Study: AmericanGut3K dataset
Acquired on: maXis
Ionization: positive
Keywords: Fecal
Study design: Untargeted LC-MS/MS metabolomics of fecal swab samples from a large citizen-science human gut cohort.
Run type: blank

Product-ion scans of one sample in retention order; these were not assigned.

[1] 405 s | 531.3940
124.0772 (5) 133.9916 (10) 168.0406 (8) 211.0399 (5) 242.2906 (7) 253.0800 (6) 377.2268 (4) 385.2608 (5) 399.2526 (5) 445.2055 (7) 493.6584 (7) 508.1914 (6) 511.2320 (6) 515.2573 (6) 528.3192 (4) 528.4420 (5) 529.2066 (6) 531.3869 (100)

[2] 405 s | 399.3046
87.0424 (7) 109.1021 (7) 115.9574 (6) 133.9660 (4) 147.0445 (5) 168.0382 (5) 192.0405 (7) 194.9859 (4) 212.0787 (5) 215.0502 (4) 218.7731 (6) 326.8869 (5) 336.9959 (9) 377.0053 (15) 379.3065 (4) 397.2857 (4) 399.3037 (100)

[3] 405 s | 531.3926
151.0108 (68) 221.0013 (68) 294.2896 (68) 345.1980 (100) 528.4332 (74)

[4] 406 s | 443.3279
89.0620 (5) 93.0734 (6) 101.0954 (5) 142.9408 (6) 204.1336 (5) 212.2407 (9) 296.9891 (8) 324.2037 (5) 326.1941 (5) 375.0011 (5) 384.2263 (6) 385.1225 (5) 385.1736 (5) 405.2014 (5) 440.2815 (5) 443.3318 (100)

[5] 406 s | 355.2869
77.0041 (5) 81.0709 (8) 82.0718 (5) 89.0378 (8) 99.0664 (9) 100.0611 (8) 117.0726 (22) 128.9507 (5) 129.0626 (8) 145.1063 (6) 187.0580 (6) 276.2247 (4) 312.2849 (5) 313.2905 (25) 325.3819 (4) 331.3039 (48) 332.3085 (7) 333.3129 (11) 349.3124 (5) 353.2578 (8) 355.2823 (100)

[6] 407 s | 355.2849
75.0281 (5) 81.0606 (6) 81.0710 (7) 99.0596 (6) 103.0557 (7) 113.0781 (5) 135.0848 (5) 149.0974 (4) 163.0880 (4) 173.0981 (7) 187.0095 (7) 211.0876 (8) 230.1421 (5) 251.2769 (6) 313.2710 (6) 313.3033 (6) 314.3055 (4) 331.3071 (24) 332.2722 (4) 332.3081 (6) 353.2651 (7) 355.2796 (100)

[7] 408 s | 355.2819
77.0045 (3) 80.9432 (2) 99.0646 (6) 107.0510 (3) 111.0635 (3) 113.0368 (3) 117.0255 (3) 117.0702 (3) 118.0751 (3) 195.1620 (5) 231.1547 (4) 235.0244 (4) 290.2479 (3) 295.2792 (3) 308.3060 (2) 313.2912 (6) 314.3060 (2) 328.7730 (2) 331.3042 (29) 332.2750 (3) 333.3063 (7) 353.0626 (3) 355.2805 (100)

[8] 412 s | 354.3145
77.0035 (35) 110.9433 (13) 111.1007 (23) 113.0768 (18) 127.0002 (17) 127.1427 (18) 129.0731 (46) 131.0883 (14) 148.0840 (14) 160.0816 (18) 267.2476 (16) 273.2565 (27) 296.2750 (21) 313.2929 (32) 314.3009 (28) 330.2689 (14) 331.2689 (12) 331.3018 (100) 332.3081 (30) 350.3216 (11) 352.3263 (17) 354.3192 (65)

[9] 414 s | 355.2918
75.0263 (21) 84.0894 (24) 95.0143 (27) 99.0616 (31) 113.0278 (31) 126.1385 (29) 129.0768 (49) 147.0697 (32) 208.0977 (29) 236.9038 (27) 265.2685 (25) 268.9797 (32) 281.2957 (20) 293.1800 (36) 295.2908 (25) 313.2922 (100) 314.2919 (19) 331.2563 (30) 331.2983 (98) 331.8366 (20) 336.0608 (19) 352.0096 (19)

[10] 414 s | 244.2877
99.1164 (43) 124.0893 (38) 134.0734 (37) 163.1216 (41) 204.1218 (51) 212.1335 (35) 238.0143 (41) 242.2871 (100) 244.2875 (75)

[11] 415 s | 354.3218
75.0250 (20) 77.0066 (16) 93.0354 (13) 101.0413 (13) 113.0794 (16) 117.0799 (15) 121.0715 (15) 131.0918 (20) 132.0816 (14) 135.0793 (15) 141.0704 (14) 196.0710 (19) 218.0222 (10) 231.2056 (11) 251.2730 (12) 267.2498 (9) 296.1559 (11) 311.1799 (27) 313.2942 (29) 314.2613 (13) 331.3036 (100) 332.3023 (10) 349.2965 (10)

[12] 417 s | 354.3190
75.0245 (41) 77.0051 (12) 90.0405 (16) 101.0426 (18) 107.0491 (11) 108.0848 (14) 113.0242 (8) 113.0685 (9) 117.0716 (16) 131.0907 (15) 133.0780 (14) 147.0776 (22) 230.0758 (10) 232.0719 (13) 254.9935 (17) 293.1744 (13) 293.2652 (11) 302.2544 (10) 308.8046 (9) 313.2872 (22) 314.2941 (11) 330.2280 (9) 331.3022 (100) 332.3086 (52) 333.3111 (12) 335.8911 (13) 349.3127 (11) 351.3070 (12)

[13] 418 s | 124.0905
79.0521 (2) 105.0433 (2) 124.0867 (100)

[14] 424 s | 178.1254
91.0555 (23) 119.0510 (14) 148.0818 (9) 152.0457 (7) 178.1237 (100)

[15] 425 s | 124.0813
83.0614 (100)

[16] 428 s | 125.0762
84.0469 (100) 108.0500 (59)

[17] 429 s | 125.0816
82.0687 (18) 125.0812 (100)

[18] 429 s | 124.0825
83.0596 (100) 84.0424 (91)

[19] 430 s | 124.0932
82.0672 (71) 83.0577 (100) 107.0306 (77)

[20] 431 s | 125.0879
80.0492 (12) 108.0770 (11) 123.0585 (8) 125.0863 (100)

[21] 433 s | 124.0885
107.0595 (3) 124.0868 (100)

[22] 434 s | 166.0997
84.9466 (6) 124.0852 (70) 124.1610 (6) 148.0878 (21) 166.0986 (100)

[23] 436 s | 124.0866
83.0574 (2) 124.0857 (100)

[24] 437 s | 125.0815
85.0407 (13) 125.0842 (100)

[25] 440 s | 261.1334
116.0571 (97) 151.0769 (48) 189.8676 (100) 201.1302 (67)

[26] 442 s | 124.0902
84.0429 (1) 116.9711 (1) 124.0870 (100)

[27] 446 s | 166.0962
82.0296 (4) 82.0618 (5) 83.0348 (6) 84.0427 (11) 108.0027 (3) 124.0867 (36) 142.9655 (4) 149.0726 (4) 160.9102 (6) 166.0968 (100)

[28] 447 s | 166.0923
124.0864 (100) 125.0931 (5) 135.0937 (5) 142.9499 (6) 148.0877 (5)

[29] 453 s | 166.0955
107.0627 (5) 122.0823 (4) 123.0805 (11) 124.0452 (7) 124.0886 (66) 125.0923 (16) 148.1040 (4) 149.0709 (4) 166.0968 (100)

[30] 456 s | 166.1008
84.0445 (6) 85.0374 (5) 124.0868 (63) 125.0768 (13) 126.0884 (5) 151.0162 (4) 166.0977 (100)

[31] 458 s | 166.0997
124.0869 (99) 125.0752 (14) 125.0890 (16) 148.0899 (7) 166.0983 (100)

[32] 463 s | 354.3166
77.0047 (21) 79.0228 (4) 93.0373 (5) 99.0628 (11) 99.8808 (4) 109.0993 (5) 113.0778 (6) 121.0691 (5) 145.1039 (15) 167.1287 (4) 189.0002 (5) 225.8873 (5) 239.2164 (5) 264.1123 (4) 272.1087 (4) 295.2867 (4) 313.2906 (14) 314.2797 (5) 315.2938 (5) 319.1865 (5) 330.3088 (5) 331.3016 (100) 332.2993 (13) 336.4061 (3) 337.1160 (6) 337.2974 (7) 338.7791 (4) 339.1014 (4) 349.3364 (4) 350.3288 (5) 352.2579 (4)

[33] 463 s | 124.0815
83.0618 (96) 107.0597 (100)

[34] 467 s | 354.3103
81.0676 (7) 93.0384 (6) 101.0464 (8) 107.0717 (6) 108.0401 (5) 117.0348 (5) 131.0865 (5) 141.1089 (5) 145.1118 (5) 147.0835 (15) 149.0857 (6) 205.1030 (4) 211.0474 (5) 249.2410 (5) 251.0028 (4) 289.2649 (4) 291.2059 (5) 306.0054 (3) 306.8219 (4) 308.8976 (3) 310.3195 (4) 313.2958 (10) 314.2891 (5) 331.3040 (100) 332.3057 (8) 333.3047 (5) 335.2743 (5) 335.3012 (6) 338.3315 (7) 350.3188 (4) 352.2011 (6) 352.2608 (6)

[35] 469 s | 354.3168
77.0039 (13) 83.0821 (8) 95.0162 (10) 99.0651 (8) 101.0430 (9) 111.0577 (11) 125.0281 (8) 128.0960 (6) 171.0434 (5) 175.0732 (7) 246.2397 (11) 268.2541 (7) 283.1371 (7) 284.1541 (8) 294.1420 (7) 314.2949 (13) 331.3032 (100) 332.3002 (6) 332.3308 (6) 333.2106 (9) 334.1323 (7) 338.3331 (9) 349.2808 (5) 349.3139 (6)

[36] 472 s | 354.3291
77.0044 (18) 79.0194 (9) 104.0548 (9) 107.0477 (8) 111.1201 (11) 113.0847 (9) 115.0583 (17) 117.0744 (7) 125.1342 (10) 131.0839 (9) 145.1054 (7) 149.1201 (13) 163.0981 (5) 173.1324 (11) 240.1075 (5) 242.8478 (6) 244.2219 (12) 249.9247 (12) 311.2992 (12) 313.2865 (12) 314.2823 (14) 331.2382 (11) 331.3029 (100) 332.3049 (7) 333.3098 (14) 334.0612 (5) 337.2352 (11) 339.3595 (14) 349.3083 (6)

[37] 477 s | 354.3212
75.0253 (14) 97.0974 (6) 98.0457 (4) 99.0627 (8) 99.1048 (5) 101.0419 (11) 103.0568 (5) 107.0556 (5) 127.0944 (10) 129.0751 (5) 131.0842 (4) 147.0813 (8) 149.1007 (8) 168.1313 (7) 225.2033 (5) 235.2018 (9) 284.7756 (5) 295.2831 (10) 296.2841 (6) 313.2926 (29) 314.2925 (10) 315.3084 (5) 319.3065 (5) 331.2635 (7) 331.3015 (100) 332.3051 (25) 349.2979 (5) 350.3208 (7) 354.3181 (29)

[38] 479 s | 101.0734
85.0091 (10) 101.0700 (100)

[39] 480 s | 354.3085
75.0257 (8) 77.0049 (20) 81.0675 (8) 85.0381 (7) 95.0142 (6) 99.0609 (7) 100.0606 (6) 101.0417 (7) 111.0570 (8) 116.0572 (7) 121.0697 (11) 128.0958 (6) 131.0820 (8) 145.1076 (15) 147.0881 (6) 148.0845 (7) 155.0626 (7) 169.1736 (6) 192.1062 (6) 197.1740 (9) 209.2213 (8) 211.8645 (6) 248.7938 (10) 253.2463 (8) 258.8282 (10) 268.0983 (6) 313.2943 (43) 314.2984 (8) 315.3022 (9) 329.2902 (6) 330.7807 (6) 331.3044 (100) 332.3081 (28) 340.8311 (8) 342.3560 (6) 349.3230 (12)

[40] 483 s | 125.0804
83.0584 (4) 84.0434 (7) 102.9525 (6) 123.0834 (4) 125.0809 (100)
